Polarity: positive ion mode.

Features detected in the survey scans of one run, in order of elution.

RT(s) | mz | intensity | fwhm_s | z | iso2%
811 | 488.369 | 9.0e0 | 6 | - | -
811 | 433.260 | 8.1e0 | 3 | - | -
812 | 336.325 | 2.6e1 | 5 | - | -
812 | 243.880 | 2.4e1 | 4 | - | -
812 | 101.510 | 1.2e1 | 9 | - | -
812 | 628.497 | 6.1e0 | 4 | - | -
813 | 184.994 | 7.4e1 | 5 | - | -
813 | 111.521 | 5.6e1 | 16 | - | -
813 | 128.957 | 1.3e1 | 5 | - | -
813 | 113.969 | 2.9e1 | 7 | - | -
814 | 186.983 | 4.2e1 | 3 | - | -
814 | 492.180 | 2.3e1 | 3 | - | -
814 | 562.590 | 8.2e0 | 3 | - | -
815 | 100.958 | 1.1e1 | 5 | - | -
815 | 114.068 | 1.0e1 | 5 | - | -
816 | 100.011 | 2.0e1 | 11 | - | -
816 | 355.277 | 1.1e1 | 4 | - | -
816 | 113.014 | 3.3e1 | 6 | - | -
816 | 142.992 | 2.5e1 | 8 | - | -
816 | 888.519 | 1.6e1 | 4 | - | -
817 | 115.967 | 4.0e1 | 11 | - | -
817 | 894.487 | 1.4e1 | 4 | - | -
817 | 144.979 | 1.0e1 | 3 | - | -
817 | 141.984 | 5.8e1 | 6 | - | -
817 | 158.973 | 2.6e1 | 4 | - | -
817 | 245.889 | 1.8e1 | 6 | - | -
818 | 493.187 | 2.7e1 | 4 | - | -
819 | 146.981 | 8.2e0 | 4 | - | -
819 | 159.969 | 5.1e0 | 6 | - | -
820 | 182.972 | 8.9e1 | 9 | - | -
820 | 112.522 | 3.5e1 | 5 | - | -
820 | 457.246 | 7.7e1 | 7 | - | -
820 | 178.988 | 1.6e1 | 3 | - | -
820 | 456.449 | 6.1e0 | 4 | - | -
821 | 617.419 | 1.0e1 | 4 | - | -
821 | 527.443 | 8.1e0 | 4 | - | -
821 | 113.515 | 5.1e0 | 4 | - | -
821 | 154.973 | 4.5e1 | 7 | - | -
821 | 126.973 | 6.4e0 | 6 | - | -
821 | 108.022 | 6.1e0 | 3 | - | -
